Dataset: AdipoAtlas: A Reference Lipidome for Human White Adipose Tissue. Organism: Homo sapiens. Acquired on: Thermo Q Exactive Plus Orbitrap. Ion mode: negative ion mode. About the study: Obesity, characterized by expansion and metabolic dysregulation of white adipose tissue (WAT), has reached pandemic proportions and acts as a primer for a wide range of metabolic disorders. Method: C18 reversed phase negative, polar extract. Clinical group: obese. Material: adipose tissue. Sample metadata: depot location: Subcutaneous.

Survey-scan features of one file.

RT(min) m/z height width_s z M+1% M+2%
1.86 288.937 5.5e4 12 - - -
1.86 197.808 4.0e4 37 - - -
1.87 231.932 1.8e5 250 - - -
1.87 209.834 9.9e4 45 - - -
1.87 268.868 3.6e4 47 - - -
1.90 219.845 5.4e4 52 - - -
1.90 157.863 4.8e4 47 - - -
1.90 246.886 3.4e4 67 - - -
1.94 201.150 3.8e4 29 - - -
1.94 293.087 1.0e5 11 1 18 -
1.95 359.871 4.2e4 18 - - -
1.96 195.811 3.8e4 31 - - -
2.00 214.051 3.9e4 14 - - -
2.04 295.182 5.7e4 4 - - -
2.06 143.108 3.9e4 23 - - -
2.07 293.167 4.4e4 4 - - -
2.13 293.183 3.8e4 9 - - -
2.16 378.153 5.5e4 13 - - -
2.17 361.163 7.9e5 13 1 18 2
2.17 236.105 6.6e5 12 1 12 -
2.17 409.145 4.0e5 12 1 20 -
2.17 428.069 2.9e5 12 1 17 31
2.17 418.041 2.5e5 12 1 16 59
2.17 438.098 2.0e5 13 1 21 -
2.17 381.150 1.6e5 12 1 24 16
2.17 387.286 1.3e5 9 - - -
2.17 220.146 1.3e5 12 1 16 -
2.17 461.088 1.1e5 13 1 19 18
2.17 376.098 6.6e4 12 - - -
2.17 497.138 6.5e4 13 - - -
2.17 222.158 6.4e4 12 - - -
2.17 272.036 5.6e4 10 - - -
2.17 611.317 5.5e4 7 1 40 -
2.17 419.122 5.1e4 11 - - -
2.17 559.108 4.8e4 13 - - -
2.17 422.104 4.7e4 10 - - -
2.17 413.125 4.4e4 12 - - -
2.17 433.093 4.2e4 9 - - -
2.18 206.973 1.1e6 7 - - -
2.18 429.150 2.0e5 12 - - -
2.18 329.153 1.1e5 11 1 22 36
2.18 351.134 9.9e4 13 1 20 39
2.18 211.134 6.3e4 19 - - -
2.18 529.075 5.2e4 12 1 33 -
2.18 267.160 4.7e4 18 - - -
2.19 423.134 1.2e5 13 - - -
2.19 209.155 4.9e4 17 - - -
2.19 377.137 4.4e4 11 - - -
2.19 391.074 4.1e4 10 - - -
2.19 609.341 3.6e4 8 - - -
2.19 221.155 4.1e5 12 - - -
2.19 491.121 8.5e4 12 - - -
2.19 587.359 4.1e4 9 1 39 -
2.19 383.072 3.8e4 11 - - -
2.20 187.134 1.7e5 16 1 13 -
2.20 393.101 1.5e5 13 - - -
2.20 430.154 4.3e4 13 - - -
2.21 401.103 3.7e4 9 - - -
2.22 288.937 5.0e4 13 - - -
2.22 293.169 3.3e4 9 - - -
2.25 293.186 3.5e4 12 - - -
2.29 309.171 5.4e5 17 1 19 -
2.29 146.923 9.1e4 159 - - -
2.29 288.937 6.0e4 4 - - -
2.29 377.158 4.5e4 15 - - -
2.32 396.247 4.2e4 15 - - -
2.33 195.139 2.2e5 12 1 14 -
2.34 307.116 7.9e4 12 1 18 -
2.34 201.150 4.2e4 13 - - -
2.36 395.244 1.8e5 14 - - -
2.41 288.936 5.8e4 5 - - -
2.42 320.886 2.4e5 134 - - -
2.42 456.861 1.0e5 105 - - -
2.42 227.129 7.1e4 14 - - -
2.43 160.976 6.4e4 76 - - -
2.43 558.119 6.1e4 10 - - -
2.43 538.062 5.3e4 13 - - -
2.43 322.887 4.8e4 188 - - -
2.45 304.909 6.2e4 72 - - -
2.45 548.091 5.5e4 15 - - -
2.47 194.082 1.9e5 12 - - -
2.47 288.936 6.7e4 3 - - -
2.49 215.165 4.7e4 12 - - -
2.51 390.874 3.6e4 144 - - -
2.52 146.939 9.7e5 74 - - -
2.52 288.937 6.7e4 7 - - -
2.52 197.890 5.0e4 80 - - -
2.53 207.919 6.2e4 138 - - -
2.54 388.874 1.3e5 135 - - -
2.54 310.858 6.0e4 85 - - -
2.56 112.986 1.1e6 3 - - -
2.56 411.881 3.3e4 32 - - -
2.57 232.764 2.0e5 69 - - -
2.57 234.761 1.4e5 71 - - -
2.57 236.759 5.5e4 60 - - -
2.57 191.932 4.4e4 123 - - -
2.58 326.830 3.5e4 47 - - -
2.62 230.766 1.6e5 85 - - -
2.62 239.949 1.2e5 165 - - -
2.64 189.858 3.6e4 76 - - -
2.64 249.150 4.7e4 14 - - -
2.64 248.887 4.3e4 81 - - -
2.65 288.936 6.2e4 16 - - -
2.68 126.881 1.5e5 170 - - -
2.71 172.868 1.1e5 165 - - -
2.72 170.871 1.6e5 169 - - -
2.72 267.196 1.6e5 11 1 19 -
2.77 249.978 2.4e5 291 - - -
2.77 311.223 5.6e4 26 - - -
2.79 286.051 1.5e5 11 1 13 -
2.79 311.186 9.8e4 12 1 24 -
2.79 293.087 5.0e4 20 - - -
2.81 329.991 4.4e4 10 - - -
2.82 164.836 5.9e4 104 - - -
2.83 162.839 1.8e5 121 - - -
2.83 229.920 4.8e4 100 - - -
2.83 206.973 1.1e6 25 - - -
2.83 160.842 1.8e5 128 - - -
2.83 291.103 4.6e4 10 - - -
2.83 365.140 3.8e4 14 - - -
2.84 327.994 6.1e4 12 - - -
2.84 298.156 5.9e4 16 - - -
2.84 503.201 4.6e4 13 - - -
2.84 325.202 3.9e4 13 - - -
2.85 317.965 4.0e4 12 - - -
2.86 157.123 8.8e4 13 - - -
2.88 323.106 6.2e4 11 - - -
2.89 128.878 1.0e5 120 - - -
2.89 333.135 4.6e5 13 1 13 5
2.89 297.153 3.4e5 18 - - -
2.89 350.125 1.1e5 13 1 14 -
2.89 401.123 1.1e5 12 1 22 -
2.89 395.106 5.8e4 12 - - -
2.89 463.093 4.9e4 12 - - -
2.89 479.066 3.6e4 12 - - -
2.90 469.110 5.1e4 12 - - -
2.91 411.078 4.5e4 12 - - -
2.94 265.157 3.3e4 24 - - -
2.96 437.254 2.1e5 15 1 24 -
2.96 241.946 4.1e4 101 - - -
2.98 332.860 3.7e4 84 - - -
3.02 288.937 6.4e4 12 - - -
3.02 260.916 3.9e4 224 - - -
3.03 293.139 6.9e4 14 - - -
3.05 231.917 3.6e4 89 - - -
3.06 171.139 1.0e5 21 1 12 -
3.13 206.973 1.0e6 29 - - -
3.13 239.165 3.9e4 20 - - -
3.15 660.168 7.8e4 9 1 37 -
3.15 524.849 6.8e4 114 - - -
3.15 187.861 4.9e4 78 - - -
3.19 322.166 5.4e4 13 - - -
3.20 277.181 1.4e5 11 1 17 -
3.21 239.067 1.2e5 12 - - -
3.30 288.937 7.4e4 18 - - -
3.32 592.837 4.2e4 49 - - -
3.38 462.879 6.5e4 249 - - -
3.38 427.858 3.5e4 130 - - -
3.39 288.937 7.8e4 8 - - -
3.39 501.100 4.2e4 12 - - -
3.42 339.218 3.7e4 13 - - -
3.42 266.140 3.4e4 19 - - -
3.46 328.904 7.3e4 352 - - -
3.50 450.926 8.0e4 13 - - -
3.50 277.144 4.0e4 13 - - -
3.53 295.228 5.1e4 11 - - -
3.53 233.155 9.8e5 16 1 15 -
3.55 288.936 7.5e4 5 - - -
3.59 394.296 1.4e5 11 1 29 -
3.59 379.156 1.4e5 19 1 18 -
3.59 247.170 4.1e4 13 - - -
3.60 206.973 9.5e5 4 - - -
3.60 447.143 4.5e4 15 - - -
3.61 303.154 8.2e4 11 - - -
3.63 393.249 4.8e4 10 - - -
3.63 300.067 3.5e4 11 - - -
3.64 204.957 3.8e4 289 - - -
3.66 479.265 4.9e4 9 1 30 -
3.67 310.177 1.4e5 13 - - -
3.67 279.163 4.3e4 10 - - -
3.68 206.973 9.6e5 5 - - -
3.71 309.174 9.8e5 12 - - -
3.71 377.161 1.0e5 13 1 20 -
3.73 315.254 1.1e5 12 1 23 -
3.73 271.228 4.7e4 21 - - -
3.74 291.160 4.1e4 12 - - -
3.75 325.202 2.6e5 12 1 19 -
3.75 415.318 6.0e4 11 - - -
3.77 167.837 7.2e4 155 - - -
3.79 176.979 4.0e4 165 - - -
3.89 206.973 9.2e5 4 - - -
4.02 288.937 9.2e4 27 - - -
4.04 299.919 4.6e4 267 - - -
4.06 206.973 9.4e5 12 - - -
4.06 243.196 3.4e4 12 - - -
4.07 221.155 7.5e4 10 1 18 -
4.09 354.204 1.0e5 11 - - -
4.10 295.228 1.4e5 17 1 22 -
4.10 421.188 6.0e4 11 1 25 -
4.12 353.200 5.3e5 12 - - -
4.15 206.973 8.3e5 7 - - -
4.19 277.181 1.9e5 11 - - -
4.23 288.937 9.7e4 12 - - -
4.23 512.299 4.9e4 13 - - -
4.23 278.184 3.9e4 10 - - -
4.23 293.212 3.3e4 21 - - -
4.25 288.936 9.7e4 3 - - -
4.27 206.973 8.1e5 3 - - -
4.27 387.156 3.3e4 8 - - -
4.30 222.985 4.9e4 205 - - -
4.32 206.973 8.7e5 3 - - -
4.33 288.936 8.2e4 4 - - -
4.35 421.227 2.9e5 12 1 21 -
4.35 397.226 2.4e5 12 1 20 5
4.35 489.214 3.9e4 12 - - -
4.38 288.937 9.5e4 10 - - -
4.38 339.218 8.8e4 11 1 22 -
4.39 206.973 8.5e5 15 - - -
4.39 234.150 3.9e4 9 - - -
4.40 326.188 2.6e5 7 - - -
4.43 394.175 3.7e4 15 - - -
4.46 393.172 1.8e5 16 - - -
4.46 461.159 6.4e4 13 1 29 -
4.47 441.253 1.2e5 11 1 24 -
4.47 529.146 3.5e4 13 - - -
4.52 250.145 7.9e5 10 1 15 -
4.52 170.833 6.4e4 188 - - -
4.55 288.936 8.7e4 7 - - -
4.55 172.830 4.1e4 166 - - -
4.56 356.924 4.5e4 80 - - -
4.56 361.167 1.7e5 11 1 17 -
4.56 297.243 1.4e5 15 1 21 -
4.57 293.179 1.1e6 11 1 15 5
4.57 485.279 6.2e4 11 1 26 -
4.57 429.154 5.1e4 11 - - -
4.58 378.157 4.6e4 9 - - -
4.59 172.958 4.2e4 7 - - -
4.63 319.228 4.5e4 12 - - -
4.64 538.315 1.1e5 15 1 29 -
4.74 396.891 7.1e4 339 - - -
4.75 294.953 1.3e5 94 - - -
4.75 288.937 9.1e4 16 - - -
4.84 357.207 2.6e5 11 1 24 -
4.85 371.223 5.5e4 11 - - -
4.89 206.973 8.1e5 20 - - -
4.89 565.334 4.2e4 9 - - -
4.90 289.181 4.3e4 10 - - -
4.92 168.836 4.1e4 170 - - -
4.94 356.925 4.2e4 30 - - -
4.94 433.169 5.5e4 12 - - -
4.94 386.249 3.7e4 11 - - -
4.95 414.244 6.2e4 11 1 23 -
4.95 443.198 4.9e4 12 1 28 -
4.98 249.150 1.2e5 11 - - -
5.00 206.973 7.9e5 5 - - -
5.03 136.872 4.7e4 280 - - -
5.05 588.331 3.3e5 12 1 34 5
5.05 422.328 7.9e4 11 1 27 -
5.05 257.212 3.7e4 12 - - -
5.07 206.973 7.6e5 9 - - -
5.08 389.255 3.9e4 11 - - -
5.09 288.937 9.8e4 12 - - -
5.09 345.228 4.5e4 11 - - -
5.10 656.318 3.8e4 13 1 41 -
5.11 385.140 6.8e4 10 1 21 -
5.12 257.176 5.8e4 11 - - -
5.16 500.278 1.1e5 12 - - -
5.16 288.936 9.2e4 4 - - -
5.17 565.334 1.5e5 14 - - -
5.17 632.318 7.0e4 13 1 38 -
5.17 356.924 4.2e4 5 - - -
5.20 288.936 9.6e4 3 1 13 -
5.22 206.973 7.5e5 25 - - -
5.22 295.228 6.4e4 13 1 30 -
5.26 564.331 5.7e5 12 - - -
5.26 264.160 3.2e5 30 1 15 -
5.26 526.315 8.2e4 13 1 25 -
5.26 700.306 3.6e4 10 - - -
5.26 417.135 3.5e4 8 - - -
5.26 178.978 1.1e6 4 - - -
5.26 288.937 9.4e4 4 - - -
5.26 347.172 7.8e4 10 - - -
5.31 205.840 6.4e4 71 - - -
5.32 339.200 9.4e5 16 1 20 5
5.32 475.175 4.3e4 16 - - -
5.32 309.186 3.4e4 10 - - -
5.33 407.187 1.1e5 16 1 29 -
5.35 207.837 6.8e4 71 - - -
5.35 356.924 4.4e4 14 - - -
5.42 288.937 9.7e4 13 - - -
5.42 169.833 5.9e4 87 - - -
5.49 178.978 9.9e5 4 - - -
5.51 405.193 5.9e4 10 - - -
5.51 271.228 9.1e4 11 - - -
5.52 337.206 4.3e5 10 1 19 -
5.55 328.098 5.7e4 9 - - -
5.58 178.978 9.8e5 5 - - -
5.58 242.943 9.6e5 164 - - -
5.58 288.937 9.0e4 6 - - -
5.58 307.195 4.2e4 11 - - -
5.63 372.275 5.1e5 10 1 20 -
5.63 362.247 9.5e4 10 1 22 31
5.64 178.978 1.0e6 4 - - -
5.64 206.973 6.7e5 3 - - -
5.64 288.937 1.1e5 8 - - -
5.70 178.978 9.7e5 3 - - -
5.70 387.156 8.4e4 9 1 20 -
5.76 243.953 5.5e4 131 - - -
5.78 356.925 5.2e4 27 - - -
5.85 178.978 1.0e6 5 - - -
5.85 299.202 6.0e4 9 1 19 -
5.85 367.189 4.1e4 10 1 31 -
5.87 540.331 5.5e5 15 1 31 5
5.87 608.318 7.7e4 15 - - -
5.87 388.343 4.0e4 12 - - -
5.89 590.346 5.5e4 13 - - -
5.90 676.306 3.4e4 16 - - -
5.94 178.978 1.0e6 3 - - -
5.95 509.288 1.5e5 10 1 25 -
5.96 381.232 2.5e5 9 1 21 -
5.96 288.937 1.0e5 13 1 13 -
5.96 356.924 4.1e4 6 - - -
5.96 449.219 3.5e4 9 - - -
5.98 242.943 1.0e6 37 - - -
6.02 288.936 1.0e5 5 - - -
6.03 178.978 1.0e6 7 - - -
6.03 271.228 1.1e5 9 1 19 -
6.06 167.837 7.0e4 89 - - -
6.07 299.259 6.7e4 11 1 27 -
6.07 356.924 4.1e4 6 - - -
6.07 447.352 3.3e4 11 - - -
6.14 255.233 4.9e4 14 - - -
6.15 221.025 7.8e4 378 - - -
6.16 641.378 1.0e5 10 1 33 -
6.16 288.936 9.9e4 7 - - -
6.16 492.354 5.2e4 11 - - -
6.17 573.390 7.7e5 12 1 31 5
6.17 527.348 4.5e4 10 - - -
6.17 709.365 4.3e4 13 - - -
6.19 206.973 7.1e5 34 - - -
6.19 425.258 1.2e5 9 - - -
6.20 178.978 1.0e6 9 - - -
6.20 566.346 1.7e5 13 1 34 -
6.20 572.384 5.7e4 10 - - -
6.21 360.276 5.2e4 9 1 22 -
6.25 473.282 1.8e5 11 1 32 -
6.28 178.978 1.1e6 6 - - -
6.28 206.973 7.2e5 18 - - -
6.31 608.318 4.5e5 13 1 30 7
6.31 744.293 8.6e4 12 1 39 -
6.31 469.284 6.9e4 8 - - -
6.31 806.264 3.9e4 11 1 35 -
6.31 592.293 3.4e4 12 - - -
6.32 676.306 2.0e5 12 - - -
6.32 530.302 8.4e4 15 1 29 34
6.32 485.338 5.9e4 9 - - -
6.32 670.289 5.2e4 13 - - -
6.32 738.276 4.6e4 10 1 35 -
6.34 374.291 9.3e5 9 1 21 2
6.34 288.936 9.1e4 10 - - -
6.34 666.277 4.1e4 10 - - -
6.34 364.262 1.6e5 9 1 22 35
6.34 687.411 7.2e4 10 1 45 -
6.34 677.309 6.7e4 11 - - -
6.34 598.290 6.0e4 13 1 27 34
6.34 480.309 5.8e4 11 - - -
6.34 812.281 4.0e4 15 1 33 -
6.35 269.212 5.5e4 12 - - -
6.35 172.958 4.4e4 9 - - -
6.37 288.936 7.5e4 2 - - -
6.38 281.248 3.5e4 20 - - -
6.39 452.278 3.6e4 11 - - -
6.46 288.937 8.3e4 6 - - -
6.54 771.336 4.5e4 13 - - -
6.56 641.378 4.2e5 16 1 33 6
6.56 321.210 1.8e5 10 1 19 8
6.56 288.936 8.3e4 8 - - -
6.56 777.353 7.8e4 18 1 40 -
6.56 563.361 6.9e4 16 1 39 -
6.56 513.368 4.3e4 17 - - -
6.59 699.336 3.5e4 18 - - -
6.60 703.348 6.1e4 11 1 24 -
6.60 631.349 5.3e4 13 - - -
6.60 839.323 3.6e4 16 - - -
6.60 640.371 3.5e4 12 - - -
6.60 178.978 1.1e6 5 - - -
6.60 566.346 8.1e5 14 - - -
6.60 206.973 7.3e5 9 - - -
6.60 572.384 2.1e5 13 - - -
6.60 709.365 1.8e5 15 1 35 10
6.60 634.334 1.0e5 15 - - -
6.60 372.275 4.9e4 9 1 22 -
6.60 702.321 4.7e4 15 - - -
6.60 568.353 4.4e4 15 - - -
6.60 845.340 3.7e4 16 1 40 -
6.64 567.350 2.3e5 13 - - -
6.66 635.337 3.5e4 13 - - -
6.67 206.973 6.9e5 6 - - -
6.67 485.338 2.4e5 11 1 29 -
6.73 386.291 3.9e5 9 1 20 -
